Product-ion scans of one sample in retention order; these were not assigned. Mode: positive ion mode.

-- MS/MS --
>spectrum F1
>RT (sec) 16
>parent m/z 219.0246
#mz, Relative
104.109, 219
143.994, 73
144.096, 51
156.884, 124
158.010, 51
159.031, 94
159.062, 81
172.946, 73
176.021, 111
182.944, 90
195.012, 81
200.075, 86
219.024, 999

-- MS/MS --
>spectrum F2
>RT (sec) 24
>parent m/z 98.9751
#mz, Relative
98.921, 56
98.975, 999
99.041, 23

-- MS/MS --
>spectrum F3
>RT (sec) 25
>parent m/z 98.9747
#mz, Relative
98.059, 31
98.975, 999
99.047, 60
99.322, 38

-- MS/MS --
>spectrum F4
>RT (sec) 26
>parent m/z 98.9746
#mz, Relative
98.060, 41
98.975, 999

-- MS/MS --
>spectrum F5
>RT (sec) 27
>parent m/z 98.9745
#mz, Relative
97.982, 36
98.947, 41
98.976, 999

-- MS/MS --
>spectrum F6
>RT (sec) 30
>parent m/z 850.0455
#mz, Relative
135.003, 33
190.978, 30
210.917, 29
236.959, 47
245.937, 35
301.934, 31
339.936, 30
359.943, 62
370.975, 30
431.942, 47
433.756, 33
436.939, 33
451.946, 36
460.975, 36
543.963, 70
563.981, 55
584.827, 34
614.193, 31
635.963, 37
655.981, 40
675.983, 128
683.385, 32
700.452, 28
704.596, 30
808.000, 999
809.009, 104
810.005, 32
850.050, 452

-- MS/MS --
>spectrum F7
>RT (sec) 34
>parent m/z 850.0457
#mz, Relative
210.921, 44
246.918, 23
319.936, 22
344.930, 28
364.868, 30
404.785, 22
424.398, 24
451.944, 28
504.000, 24
510.426, 25
540.908, 23
543.961, 33
563.958, 52
606.921, 40
616.874, 26
628.966, 24
633.426, 30
640.381, 29
673.858, 23
675.886, 24
675.978, 164
695.990, 27
758.383, 32
784.419, 26
807.873, 57
808.000, 999
809.008, 166
850.045, 260

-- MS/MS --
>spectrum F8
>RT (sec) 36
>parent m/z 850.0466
#mz, Relative
245.939, 56
246.914, 30
319.932, 37
333.011, 28
360.009, 33
449.956, 45
460.985, 35
499.984, 26
503.966, 44
543.954, 38
561.997, 27
563.974, 38
583.984, 29
605.460, 33
655.984, 39
661.430, 27
670.964, 35
672.215, 34
675.913, 32
675.987, 122
676.984, 32
695.982, 31
752.768, 30
794.025, 33
807.674, 31
808.000, 999
809.003, 196
850.047, 538

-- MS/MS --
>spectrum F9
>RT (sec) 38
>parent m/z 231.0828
#mz, Relative
87.038, 69
95.085, 77
116.965, 96
118.924, 104
132.015, 81
140.004, 85
142.020, 77
143.088, 142
144.958, 92
150.977, 142
162.990, 88
163.969, 111
172.989, 108
179.106, 104
180.978, 115
184.035, 73
186.113, 77
188.984, 115
190.961, 146
191.002, 77
191.052, 77
195.137, 100
197.931, 65
205.925, 100
208.015, 104
208.972, 77
225.021, 85
231.083, 999

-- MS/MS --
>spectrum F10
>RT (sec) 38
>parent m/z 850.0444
#mz, Relative
154.995, 33
227.924, 56
234.959, 29
241.948, 36
299.938, 57
317.941, 29
320.943, 31
404.919, 45
452.948, 39
471.965, 29
483.934, 36
523.959, 44
543.960, 67
563.968, 66
565.004, 29
582.127, 29
583.969, 38
655.957, 32
675.979, 84
693.980, 51
721.937, 29
790.997, 32
807.865, 61
807.907, 62
808.003, 999
808.995, 167
810.013, 41
850.045, 392

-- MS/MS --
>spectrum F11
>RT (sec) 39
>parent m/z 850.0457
#mz, Relative
119.035, 39
167.938, 34
214.073, 35
235.980, 29
236.947, 39
245.938, 46
248.908, 28
317.934, 44
319.933, 45
375.989, 32
419.015, 28
431.933, 29
451.957, 48
481.937, 34
496.966, 37
522.639, 32
583.968, 36
655.965, 56
657.966, 28
675.987, 91
693.992, 36
789.998, 34
807.828, 39
808.004, 999
808.597, 36
809.003, 143
809.994, 50
850.050, 469

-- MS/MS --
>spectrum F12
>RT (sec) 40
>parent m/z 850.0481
#mz, Relative
175.988, 22
248.917, 31
256.966, 25
297.932, 34
299.922, 43
310.816, 27
319.927, 38
360.925, 24
420.804, 38
524.962, 43
526.827, 32
563.981, 38
571.902, 34
614.826, 28
628.001, 46
635.961, 30
654.888, 33
675.974, 86
677.005, 41
752.849, 40
772.673, 26
807.999, 999
808.074, 23
808.886, 26
808.997, 184
809.982, 39
811.968, 24
850.049, 302

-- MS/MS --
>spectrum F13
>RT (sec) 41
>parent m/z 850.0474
#mz, Relative
80.944, 30
175.988, 89
182.036, 27
186.966, 34
221.946, 30
227.922, 32
228.925, 35
230.925, 27
236.956, 39
246.916, 32
248.917, 35
320.905, 29
324.927, 27
359.943, 28
451.947, 39
563.969, 47
655.951, 27
675.983, 190
695.967, 27
740.742, 28
790.049, 30
807.579, 38
808.002, 999
809.005, 177
809.056, 50
810.014, 65
835.963, 27
850.044, 381

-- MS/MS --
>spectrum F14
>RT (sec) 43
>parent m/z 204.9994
#mz, Relative
97.029, 96
98.975, 786
102.967, 181
116.984, 209
121.966, 117
132.961, 142
134.995, 99
139.992, 99
142.083, 195
142.958, 159
143.998, 89
153.002, 110
158.970, 305
158.996, 216
162.007, 117
163.016, 262
164.027, 89
176.023, 106
176.983, 305
177.005, 545
177.067, 99
178.004, 96
180.999, 358
181.028, 248
183.918, 135
183.975, 99
192.953, 106
195.016, 999

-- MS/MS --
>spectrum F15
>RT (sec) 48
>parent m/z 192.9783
#mz, Relative
100.972, 282
131.000, 213
132.959, 269
133.963, 85
135.041, 60
142.952, 94
146.025, 282
147.925, 128
148.970, 179
150.967, 218
151.076, 107
151.934, 128
156.955, 196
159.000, 102
168.947, 137
171.987, 102
173.960, 350
173.985, 124
174.991, 124
175.018, 98
176.896, 51
183.009, 205
190.030, 94
192.977, 999

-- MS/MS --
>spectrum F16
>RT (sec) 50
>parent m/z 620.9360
#mz, Relative
131.946, 302
136.062, 999
167.937, 558
204.974, 349
208.929, 372
246.924, 616
274.930, 325
289.941, 418
339.923, 349
358.999, 430
371.967, 314
385.854, 302
393.973, 662
425.879, 407
446.894, 395
455.977, 325
474.926, 302
475.993, 372
496.769, 337
503.686, 290
512.885, 314
538.021, 476
558.018, 337
560.904, 953
561.906, 407
578.922, 453
618.951, 395
620.934, 848

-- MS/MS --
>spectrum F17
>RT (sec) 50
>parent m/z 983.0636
#mz, Relative
158.957, 49
245.929, 47
312.048, 39
360.015, 36
444.862, 33
475.839, 36
489.970, 50
503.759, 61
573.752, 35
590.822, 58
599.918, 41
677.969, 42
728.119, 50
789.993, 130
794.320, 35
808.034, 69
821.748, 39
829.343, 38
873.293, 47
902.854, 50
921.877, 42
922.010, 999
922.998, 162
923.905, 47
924.009, 71
944.015, 47
974.492, 46
980.001, 49

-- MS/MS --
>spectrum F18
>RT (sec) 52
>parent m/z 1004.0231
#mz, Relative
88.112, 70
291.068, 64
477.884, 93
502.197, 102
506.046, 81
548.955, 58
653.032, 41
734.750, 52
773.266, 105
818.336, 52
830.615, 58
841.322, 73
854.235, 61
891.203, 70
901.282, 61
921.546, 49
922.009, 90
925.201, 32
943.912, 58
943.992, 999
944.382, 58
945.000, 107
945.046, 107
946.012, 64

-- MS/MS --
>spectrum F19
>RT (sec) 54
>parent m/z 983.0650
#mz, Relative
175.037, 34
242.880, 32
319.928, 53
321.929, 41
350.973, 37
360.933, 32
370.967, 32
374.971, 41
503.682, 30
533.943, 31
563.851, 30
569.356, 30
600.818, 31
646.880, 31
715.733, 30
779.721, 45
789.980, 117
807.981, 35
875.385, 39
921.653, 37
921.753, 30
921.855, 34
921.926, 54
922.013, 999
923.020, 111
923.998, 37
945.078, 40
972.017, 44

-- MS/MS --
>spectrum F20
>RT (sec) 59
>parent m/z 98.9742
#mz, Relative
95.607, 39
98.975, 999

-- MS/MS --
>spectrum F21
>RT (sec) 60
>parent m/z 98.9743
#mz, Relative
80.751, 47
80.973, 36
95.546, 42
98.974, 999

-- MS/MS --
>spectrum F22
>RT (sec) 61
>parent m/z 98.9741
#mz, Relative
98.974, 999
99.043, 25

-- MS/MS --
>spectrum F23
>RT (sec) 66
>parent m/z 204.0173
#mz, Relative
83.020, 106
84.959, 68
98.974, 999
109.029, 128
115.048, 83
116.982, 196
131.004, 87
132.957, 87
142.952, 155
144.997, 68
155.975, 90
156.979, 185
158.971, 324
158.997, 464
159.062, 64
161.036, 113
161.965, 106
162.033, 79
162.992, 166
163.017, 83
163.965, 68
174.986, 113
176.979, 113
181.002, 75
181.027, 230
187.112, 79
195.016, 215
199.015, 72

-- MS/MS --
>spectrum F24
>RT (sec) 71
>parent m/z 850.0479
#mz, Relative
184.966, 43
212.923, 40
245.936, 46
308.963, 46
319.910, 27
331.106, 42
348.978, 34
440.983, 27
450.784, 24
461.989, 31
490.777, 27
499.200, 42
541.963, 29
543.975, 30
553.642, 25
559.967, 24
563.971, 110
675.981, 88
695.969, 24
696.019, 31
779.513, 25
806.996, 34
807.125, 37
807.998, 999
808.994, 257
809.994, 27
845.979, 41
850.047, 422

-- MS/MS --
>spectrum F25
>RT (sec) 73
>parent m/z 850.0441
#mz, Relative
155.980, 40
175.985, 31
225.924, 40
232.920, 31
254.975, 30
256.974, 35
321.917, 33
342.964, 33
450.727, 48
451.955, 78
462.991, 31
480.013, 31
523.915, 37
543.958, 40
563.922, 37
564.930, 37
574.899, 32
583.985, 35
655.991, 46
675.986, 155
711.436, 42
734.510, 33
794.812, 36
807.819, 43
808.001, 999
808.999, 230
809.989, 40
850.040, 385

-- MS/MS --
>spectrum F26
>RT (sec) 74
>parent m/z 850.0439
#mz, Relative
227.925, 30
246.900, 31
247.922, 28
277.957, 32
293.784, 28
319.935, 90
332.997, 47
348.967, 28
391.931, 47
431.938, 67
436.951, 42
451.944, 29
461.971, 28
471.964, 41
544.961, 37
563.971, 29
564.976, 28
649.324, 35
666.107, 34
675.957, 71
762.684, 28
807.907, 42
808.001, 999
808.076, 31
809.005, 202
810.009, 41
810.819, 47
850.046, 440

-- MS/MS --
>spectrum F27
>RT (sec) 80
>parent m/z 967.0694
#mz, Relative
190.949, 59
224.055, 59
236.956, 54
266.921, 52
321.925, 96
341.929, 54
382.921, 38
447.014, 84
482.760, 47
498.045, 49
543.963, 54
548.654, 42
563.969, 89
655.647, 77
675.966, 40
677.992, 157
701.792, 52
794.412, 77
828.393, 61
850.768, 52
857.314, 66
919.733, 40
921.932, 84
922.009, 999
923.020, 181
923.075, 42
923.857, 66
924.017, 77

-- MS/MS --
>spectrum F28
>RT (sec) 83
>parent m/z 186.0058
#mz, Relative
83.014, 81
98.974, 999
116.984, 108
117.967, 111
120.980, 74
125.984, 64
126.019, 98
134.994, 94
139.109, 108
140.002, 498
140.899, 87
140.963, 94
140.989, 135
143.052, 67
143.942, 81
144.982, 145
145.006, 84
148.987, 74
157.128, 77
158.014, 182
158.966, 67
161.896, 74
162.990, 310
163.017, 215
176.021, 151
181.001, 182
181.027, 138

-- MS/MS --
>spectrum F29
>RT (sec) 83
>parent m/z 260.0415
#mz, Relative
84.961, 178
98.973, 749
119.957, 89
131.993, 80
134.955, 89
134.992, 364
140.003, 411
141.089, 119
147.136, 93
153.054, 76
158.994, 419
173.985, 127
175.983, 89
177.006, 838
188.904, 93
195.014, 999
217.008, 85
218.026, 186
218.094, 148
219.005, 119
223.985, 97
226.884, 119
230.980, 89
235.957, 89
236.004, 93
238.029, 97
240.998, 127
243.137, 119

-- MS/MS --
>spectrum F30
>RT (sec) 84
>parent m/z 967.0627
#mz, Relative
177.014, 36
246.929, 54
250.911, 46
278.959, 56
321.933, 36
339.941, 38
340.933, 54
348.878, 56
361.937, 48
371.884, 42
381.433, 48
543.963, 46
586.773, 42
622.946, 38
625.791, 40
677.984, 54
698.415, 42
759.213, 50
763.824, 44
789.985, 110
790.990, 44
838.705, 52
893.817, 48
922.003, 999
922.147, 38
923.012, 202
924.011, 42
924.445, 42

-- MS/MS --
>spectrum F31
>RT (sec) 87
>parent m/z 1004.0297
#mz, Relative
84.081, 119
157.087, 144
276.082, 169
376.704, 144
524.724, 75
690.004, 55
714.759, 60
817.448, 80
881.224, 114
892.750, 80
919.724, 75
921.995, 174
923.025, 60
943.983, 999
945.012, 373
945.980, 80

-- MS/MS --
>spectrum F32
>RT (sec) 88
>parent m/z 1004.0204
#mz, Relative
84.081, 203
290.357, 63
300.901, 52
395.834, 54
477.690, 52
540.502, 52
582.859, 46
616.801, 66
685.731, 66
694.318, 63
754.542, 77
768.607, 46
779.958, 40
835.783, 66
891.364, 40
894.683, 46
908.636, 34
920.778, 92
921.877, 46
922.066, 46
923.557, 43
942.779, 54
943.990, 999
944.943, 57
945.009, 175
988.514, 57

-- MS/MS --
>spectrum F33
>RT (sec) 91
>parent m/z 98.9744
#mz, Relative
98.898, 23
98.954, 28
98.974, 999

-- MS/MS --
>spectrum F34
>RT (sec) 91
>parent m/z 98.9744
#mz, Relative
98.974, 999

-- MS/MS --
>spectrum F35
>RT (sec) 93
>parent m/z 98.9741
#mz, Relative
97.965, 33
98.044, 39
98.059, 22
98.974, 999

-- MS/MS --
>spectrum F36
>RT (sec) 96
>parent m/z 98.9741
#mz, Relative
98.975, 999

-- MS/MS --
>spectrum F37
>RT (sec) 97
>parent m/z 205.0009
#mz, Relative
84.957, 92
98.973, 999
103.131, 78
112.004, 78
116.984, 500
120.976, 82
131.990, 102
132.956, 71
134.995, 92
142.950, 75
145.001, 211
158.975, 255
162.944, 116
162.988, 129
163.050, 136
164.963, 75
172.871, 88
173.962, 92
175.962, 82
177.001, 245
178.986, 75
181.000, 82
181.037, 75
183.022, 156
184.137, 78
194.998, 166
195.017, 408
196.022, 82

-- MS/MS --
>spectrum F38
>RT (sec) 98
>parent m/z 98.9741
#mz, Relative
80.973, 27
90.946, 37
98.974, 999

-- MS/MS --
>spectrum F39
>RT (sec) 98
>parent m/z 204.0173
#mz, Relative
87.042, 124
98.974, 999
103.024, 166
116.985, 309
132.960, 115
140.000, 198
144.984, 161
147.141, 138
156.976, 120
157.133, 147
158.016, 405
158.975, 378
159.000, 299
159.973, 120
161.025, 115
162.967, 216
163.020, 539
174.989, 295
175.112, 143
175.981, 115
176.019, 258
176.987, 373
177.008, 483
181.030, 322
181.988, 134
186.028, 336
187.115, 129
195.019, 672

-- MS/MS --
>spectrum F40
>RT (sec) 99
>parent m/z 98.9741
#mz, Relative
98.974, 999

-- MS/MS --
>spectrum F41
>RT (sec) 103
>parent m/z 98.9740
#mz, Relative
97.972, 31
98.974, 999
99.024, 30

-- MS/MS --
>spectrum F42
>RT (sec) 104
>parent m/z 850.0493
#mz, Relative
135.002, 34
157.048, 44
247.934, 45
250.908, 61
299.925, 38
304.920, 39
319.912, 47
321.917, 36
354.087, 48
409.936, 57
440.003, 47
441.984, 34
451.952, 38
523.876, 34
543.962, 38
544.956, 38
563.954, 73
563.993, 41
566.901, 34
583.980, 87
606.882, 44
675.986, 42
676.899, 39
767.995, 39
808.001, 999
808.999, 185
809.999, 39
850.049, 594

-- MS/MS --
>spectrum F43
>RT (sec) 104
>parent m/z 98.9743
#mz, Relative
98.974, 999

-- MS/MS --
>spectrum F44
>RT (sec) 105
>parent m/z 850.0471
#mz, Relative
83.021, 39
173.992, 39
212.912, 31
229.920, 31
249.854, 31
263.947, 34
289.006, 39
335.754, 31
411.936, 46
450.970, 40
471.962, 34
522.776, 42
529.904, 34
532.801, 40
543.966, 71
561.977, 37
563.973, 45
616.834, 39
655.953, 49
675.984, 192
676.977, 36
737.375, 39
788.824, 36
789.479, 54
808.000, 999
809.000, 153
809.248, 42
850.043, 296

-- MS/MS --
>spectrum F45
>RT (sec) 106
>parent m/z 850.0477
#mz, Relative
80.949, 31
145.083, 38
233.980, 29
245.935, 30
246.915, 38
254.972, 33
262.972, 37
299.928, 31
306.908, 30
319.898, 32
319.934, 50
372.107, 32
410.347, 29
411.945, 29
431.941, 27
516.811, 36
543.977, 58
563.975, 49
655.990, 30
675.980, 157
695.991, 68
759.130, 29
775.432, 31
794.036, 38
808.002, 999
808.987, 126
813.181, 33
850.045, 406

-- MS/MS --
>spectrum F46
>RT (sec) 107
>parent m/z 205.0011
#mz, Relative
98.974, 999
102.967, 62
116.981, 231
123.961, 69
132.957, 84
134.997, 222
139.999, 87
144.951, 81
145.005, 50
150.964, 147
158.011, 81
158.991, 197
161.971, 69
163.003, 84
163.027, 66
174.966, 84
175.984, 103
176.026, 62
176.980, 115
177.007, 543
177.899, 37
178.010, 69
181.035, 325
181.933, 103
184.979, 53
186.934, 50
187.936, 50
195.020, 269

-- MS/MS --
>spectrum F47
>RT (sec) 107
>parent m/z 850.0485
#mz, Relative
154.996, 33
181.953, 35
245.938, 80
319.990, 35
322.926, 35
328.162, 46
471.977, 45
482.687, 35
510.923, 39
511.873, 34
517.170, 35
543.956, 37
674.552, 34
674.776, 33
675.986, 131
693.980, 55
695.007, 41
696.002, 110
700.846, 32
702.252, 45
765.886, 64
806.470, 36
807.191, 43
807.828, 32
807.895, 42
807.999, 999
809.011, 95
850.053, 418

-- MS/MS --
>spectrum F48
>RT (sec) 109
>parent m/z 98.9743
#mz, Relative
98.975, 999

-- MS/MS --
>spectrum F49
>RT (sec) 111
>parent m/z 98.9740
#mz, Relative
98.974, 999

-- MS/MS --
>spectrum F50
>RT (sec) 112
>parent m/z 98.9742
#mz, Relative
81.068, 27
98.974, 999

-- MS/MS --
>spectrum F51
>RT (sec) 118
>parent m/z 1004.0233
#mz, Relative
84.081, 45
125.034, 47
457.884, 59
492.977, 45
638.693, 61
732.837, 50
749.731, 50
750.845, 42
754.702, 70
778.809, 50
782.712, 45
803.205, 70
834.724, 67
889.197, 50
921.982, 47
943.840, 33
943.891, 39
943.990, 999
944.881, 59
944.992, 100
945.033, 75
945.616, 61
946.016, 59
947.531, 47

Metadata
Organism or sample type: Mus musculus
MS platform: Bruker impact HD (Q-TOF)
Study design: Untargeted metabolomics of maternal and fetal samples from mice at embryonic day 15.5 in a maternal immune stimulation (MIA) pregnancy model.
Time: embryonic day 15.5
Dataset: Maternal and fetal metabolites during MIA (mosue) E15.5
Keywords: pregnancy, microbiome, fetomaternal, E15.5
